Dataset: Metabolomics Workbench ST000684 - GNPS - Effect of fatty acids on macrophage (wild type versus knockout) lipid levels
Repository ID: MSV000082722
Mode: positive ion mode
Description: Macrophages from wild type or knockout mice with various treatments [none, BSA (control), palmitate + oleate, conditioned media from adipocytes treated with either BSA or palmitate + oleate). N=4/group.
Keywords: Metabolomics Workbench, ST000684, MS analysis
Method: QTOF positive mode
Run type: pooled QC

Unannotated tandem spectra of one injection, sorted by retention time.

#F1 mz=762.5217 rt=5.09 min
mass/charge	Abundance %
184.0704	13
339.2867	4
573.4891	36
603.5259	4
621.4766	5
621.4963	3
621.5255	3
675.5314	5
679.5339	3
701.4619	3
703.4355	4
703.5050	3
704.5131	10
744.4846	4
744.5815	7
745.4963	4
745.5175	3
762.5192	100

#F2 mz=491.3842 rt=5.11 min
mass/charge	Abundance %
59.0626	23
101.0730	2
101.1082	9
213.0862	2
215.0769	2
239.2394	2
250.0545	2
267.0328	2
306.1312	5
357.2997	21
362.1861	5
362.2001	2
418.2650	6
431.4076	4
473.4196	3
473.4426	2
474.3073	23
491.3821	100

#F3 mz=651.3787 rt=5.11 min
mass/charge	Abundance %
59.0633	4
184.0655	4
184.0777	1
185.0757	3
251.0501	9
261.1085	3
261.1268	1
307.0961	9
312.3134	3
312.3434	1
363.1775	26
479.0794	4
581.1052	28
598.4928	6
633.5306	3
634.3107	8
651.3840	100

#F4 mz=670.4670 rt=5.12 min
mass/charge	Abundance %
119.0856	18
135.0798	4
239.2368	14
369.2245	3
369.3552	3
385.2973	33
467.3812	3
481.3991	3
495.4146	3
501.3659	15
519.3736	45
617.5413	8
635.4530	6
635.5074	3
653.3831	6
653.4557	100
670.4766	47

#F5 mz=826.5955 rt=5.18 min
mass/charge	Abundance %
184.0729	11
549.4880	78
643.5245	3
767.5301	3
808.5861	39
809.5235	10
826.5866	100

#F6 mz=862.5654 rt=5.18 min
mass/charge	Abundance %
184.0732	7
361.2742	20
363.2878	34
385.2747	39
387.2905	24
577.5107	2
673.5182	26
804.6116	77
827.4977	4
827.5307	8
845.5343	26
862.5735	100

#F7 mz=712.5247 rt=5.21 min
mass/charge	Abundance %
184.0731	14
523.4733	100
695.4810	9
712.5240	95

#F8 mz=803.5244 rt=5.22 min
mass/charge	Abundance %
184.0721	35
185.0773	3
311.2549	7
312.2570	4
325.2699	3
339.2885	88
364.2943	3
377.2985	8
378.3059	5
385.2717	38
413.2653	100
716.5417	3
743.4791	5
785.4905	6
785.5168	7
785.5839	13
786.5037	5
786.5344	3

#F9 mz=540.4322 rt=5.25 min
mass/charge	Abundance %
149.0950	4
165.0883	12
189.0887	5
191.1059	28
192.1099	5
193.0849	3
206.1094	3
207.0992	7
208.1323	3
209.1202	3
211.0959	5
252.1267	5
253.1074	23
271.1147	8
473.4343	5
505.4665	9
523.4055	77
540.4334	100

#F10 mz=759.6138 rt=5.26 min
mass/charge	Abundance %
184.0717	29
574.4939	9
618.5186	3
701.5583	100

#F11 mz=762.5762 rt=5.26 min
mass/charge	Abundance %
184.0724	15
704.5228	100
762.5765	21

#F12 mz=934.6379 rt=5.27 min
mass/charge	Abundance %
415.1726	5
471.2358	6
527.2993	9
563.2236	3
581.2374	6
583.3538	2
619.2825	4
637.3015	8
639.4120	2
675.3453	4
675.3763	1
693.3597	13
731.4164	9
749.4238	24
805.4822	6
843.5238	1
861.5562	3
934.6422	100

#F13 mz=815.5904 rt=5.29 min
mass/charge	Abundance %
339.2903	100
340.2938	100
361.2751	56
362.2787	73
387.2908	2
388.2962	3
524.2786	2
626.5272	8
742.4454	3
762.5193	4
780.5245	28
798.5389	81

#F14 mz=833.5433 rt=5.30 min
mass/charge	Abundance %
163.1121	2
179.1063	15
193.1214	2
217.1585	6
219.1739	42
235.1688	13
260.1652	2
346.1768	7
362.1734	6
524.2764	2
564.3459	18
592.2562	2
648.3297	4
648.5073	3
742.4452	2
782.5156	5
799.5170	8
833.5434	100

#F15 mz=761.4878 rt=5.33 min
mass/charge	Abundance %
184.0738	2
219.1739	22
325.2738	3
575.5032	12
576.5063	100
632.3344	7
688.3939	10
704.5262	3
744.4604	6

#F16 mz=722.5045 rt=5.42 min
mass/charge	Abundance %
184.0726	53
185.0762	8
361.2712	5
362.2446	12
537.4871	100
550.4888	5
692.5254	5
712.5378	2
714.5049	5
722.5014	55

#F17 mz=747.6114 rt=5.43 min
mass/charge	Abundance %
184.0725	26
575.5026	31
689.5588	100
730.5341	2
747.6026	45

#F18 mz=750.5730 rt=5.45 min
mass/charge	Abundance %
184.0728	20
496.3401	3
565.5406	2
692.5231	100
730.5405	2
750.5673	48

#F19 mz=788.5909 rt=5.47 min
mass/charge	Abundance %
184.0732	14
599.5038	8
730.5401	100
788.5920	20

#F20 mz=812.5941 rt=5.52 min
mass/charge	Abundance %
184.0721	15
625.5194	13
626.5199	19
627.5261	100
754.5395	99
794.5993	3

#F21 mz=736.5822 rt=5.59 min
mass/charge	Abundance %
184.0724	16
482.3591	6
547.4758	2
549.4956	6
550.4926	8
551.4964	45
564.5117	2
595.4715	100
718.5652	3

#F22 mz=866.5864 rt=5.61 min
mass/charge	Abundance %
184.0714	3
339.2893	7
361.2725	5
363.2892	9
365.3069	14
387.2896	12
389.3057	10
391.3192	7
413.3072	4
589.5171	100
781.5570	3
808.5804	15
813.5341	2
831.5393	2
831.5695	3
849.5609	26
866.5922	63

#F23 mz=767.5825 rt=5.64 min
mass/charge	Abundance %
184.0743	4
311.2589	8
312.2625	6
313.2737	100
314.2783	93
339.2914	71
340.2939	91
341.3054	8
342.3093	10
578.5231	14
598.4896	3
626.5113	3
714.5143	7
732.5247	24
749.5325	13
750.5370	91
756.5598	2

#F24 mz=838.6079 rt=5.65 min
mass/charge	Abundance %
184.0733	12
653.5401	6
780.5569	100
838.6043	25

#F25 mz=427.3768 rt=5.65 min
mass/charge	Abundance %
81.0720	8
88.1102	3
93.0695	3
105.0292	7
119.0846	15
121.0975	23
139.1083	34
185.1186	100
203.1301	4
297.2476	22
315.2397	3
315.2573	24
410.3685	33
410.4179	18
427.3731	92

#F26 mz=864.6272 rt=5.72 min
mass/charge	Abundance %
184.0729	14
587.5219	2
781.5878	2
806.5668	100
807.5491	3

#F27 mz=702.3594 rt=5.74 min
mass/charge	Abundance %
124.9931	5
184.0733	100
184.0938	6
185.0824	6
502.4941	7
547.4938	17
684.5428	8
685.5671	30

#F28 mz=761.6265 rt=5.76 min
mass/charge	Abundance %
184.0736	25
576.5070	3
703.5758	100
761.6254	15

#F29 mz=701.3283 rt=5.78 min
mass/charge	Abundance %
120.0902	3
174.8107	3
184.0730	100
264.2644	15
339.2911	8
559.4832	20
560.4775	28
683.5485	5
683.5908	24
684.4880	8
701.3385	11

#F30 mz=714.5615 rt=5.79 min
mass/charge	Abundance %
184.0726	17
542.4899	5
573.4877	100
666.4829	8
703.5742	22
704.5744	4
706.5354	8

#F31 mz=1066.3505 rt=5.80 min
mass/charge	Abundance %
184.0740	22
542.4976	3
543.4934	2
666.4837	14
667.4907	5
703.5754	100
704.5789	61
705.5654	10
706.5208	2
706.5520	2
725.5573	66
726.5569	37
727.5732	3
1066.3505	40

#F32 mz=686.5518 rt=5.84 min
mass/charge	Abundance %
149.0240	3
184.0734	4
238.2542	3
250.2528	33
264.2689	9
268.2623	4
279.1609	2
391.2863	5
476.4825	2
488.4816	13
506.4947	45
524.5062	6
668.5481	100
686.5604	66

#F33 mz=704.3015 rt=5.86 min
mass/charge	Abundance %
86.0976	2
124.9998	5
184.0728	100
185.0760	40
686.5679	12
702.3304	5

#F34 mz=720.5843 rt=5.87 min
mass/charge	Abundance %
184.0729	27
185.0772	3
336.2278	6
361.2676	1
385.2737	16
508.2816	1
535.5118	1
558.5365	1
579.4743	4
702.4872	1
720.5778	100

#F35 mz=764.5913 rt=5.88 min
mass/charge	Abundance %
184.0732	22
577.5186	11
578.5230	14
579.5261	71
623.5037	24
706.5385	100

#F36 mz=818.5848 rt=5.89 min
mass/charge	Abundance %
184.0727	64
219.1735	13
220.1775	5
337.2787	5
339.2893	100
364.1783	3
365.3040	100
367.3192	6
470.2385	3
577.2665	3
629.5288	6
689.4008	6
733.5655	4
759.5093	3
773.5095	3
783.5447	8
783.5712	6
801.5651	49

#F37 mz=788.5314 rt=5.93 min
mass/charge	Abundance %
603.5349	100
647.5043	20
788.5406	70

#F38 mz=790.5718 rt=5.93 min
mass/charge	Abundance %
184.0732	15
369.3521	4
605.5436	2
732.5538	100

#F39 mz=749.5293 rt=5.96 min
mass/charge	Abundance %
184.0734	53
185.0771	13
577.5198	100
749.5200	5

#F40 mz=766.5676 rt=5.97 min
mass/charge	Abundance %
184.0733	22
577.5207	67
625.5129	2
749.5344	6
766.5776	100

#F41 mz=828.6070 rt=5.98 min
mass/charge	Abundance %
184.0728	38
623.5050	8
645.4854	90
769.4759	100
770.5721	17

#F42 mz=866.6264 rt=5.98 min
mass/charge	Abundance %
184.0729	14
185.0779	1
651.5356	1
807.5712	4
808.5762	31
866.6283	100

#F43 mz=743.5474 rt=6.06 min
mass/charge	Abundance %
184.0727	100
185.0758	13
560.4682	3
571.4710	8
602.5113	5
684.4652	5
695.4615	8
705.5972	3
732.5524	52
733.5580	13

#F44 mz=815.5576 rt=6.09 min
mass/charge	Abundance %
184.0731	3
341.3037	3
342.3066	4
343.3130	3
627.5407	4
628.5356	28
629.5417	19
630.5427	84
674.5204	5
732.5516	7
758.5675	3
782.5695	5
815.5524	100

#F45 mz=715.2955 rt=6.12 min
mass/charge	Abundance %
184.0728	13
264.2688	20
279.3204	18
313.2727	3
505.5403	2
517.5485	11
535.5598	46
553.5686	7
573.4916	8
574.4901	74
697.6106	100

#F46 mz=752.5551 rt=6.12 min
mass/charge	Abundance %
184.0734	15
325.2738	3
567.5253	2
611.5034	46
612.5081	2
752.5482	100

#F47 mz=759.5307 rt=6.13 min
mass/charge	Abundance %
86.0973	4
124.9997	8
184.0723	100
185.0749	44
497.3436	3
576.5096	2
757.1500	13

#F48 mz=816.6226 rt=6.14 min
mass/charge	Abundance %
184.0733	16
627.5334	27
631.5506	3
758.5710	100
799.5491	2

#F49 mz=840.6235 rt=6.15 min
mass/charge	Abundance %
184.0727	12
653.5472	12
654.5518	20
655.5562	100
782.5704	97

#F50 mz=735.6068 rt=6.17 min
mass/charge	Abundance %
184.0727	100
185.0755	11
186.0762	7
265.2506	3
350.2458	28
351.2477	19
385.2733	51
386.2773	67
509.2933	5
549.4936	3
550.4891	13
551.5064	5
594.4905	27
690.5146	3
717.5084	3
733.2089	2
733.2601	4

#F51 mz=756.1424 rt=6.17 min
mass/charge	Abundance %
184.0731	100
185.0767	20
186.0781	7
567.5249	10
615.5325	10
720.5511	3
754.1548	4

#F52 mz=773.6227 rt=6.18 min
mass/charge	Abundance %
184.0732	100
185.0744	3
361.2697	3
385.2744	89
386.2765	99
388.2605	46
389.2639	41
508.2702	3
509.2693	3
509.2919	3
549.4916	17
632.5115	58
720.5517	13
721.5482	9
721.5934	4
755.5130	9
758.5525	5
771.0645	3

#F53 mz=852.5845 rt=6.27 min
mass/charge	Abundance %
653.5482	100
667.5581	10
794.5945	2
808.5785	2
852.5748	91

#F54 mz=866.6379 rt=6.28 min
mass/charge	Abundance %
184.0727	14
808.5858	100
866.6306	50

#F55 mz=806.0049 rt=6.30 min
mass/charge	Abundance %
146.9802	3
184.0724	66
185.0760	4
601.5179	6
617.5496	11
623.5010	35
718.5797	4
746.5722	7
747.4896	37
747.5701	100
748.5740	63
784.5825	2

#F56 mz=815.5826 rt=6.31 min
mass/charge	Abundance %
629.5498	11
630.5536	100

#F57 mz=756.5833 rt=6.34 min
mass/charge	Abundance %
184.0730	11
329.3288	6
615.5576	58
697.4854	2
756.5820	100

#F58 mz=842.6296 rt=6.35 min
mass/charge	Abundance %
184.0737	17
784.5881	28
842.6282	100

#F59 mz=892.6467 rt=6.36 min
mass/charge	Abundance %
184.0731	17
834.6019	95
892.6445	100

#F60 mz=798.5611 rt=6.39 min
mass/charge	Abundance %
184.0726	59
185.0757	14
186.0771	5
385.2722	14
414.2726	7
544.3505	3
613.5532	100
657.5345	9
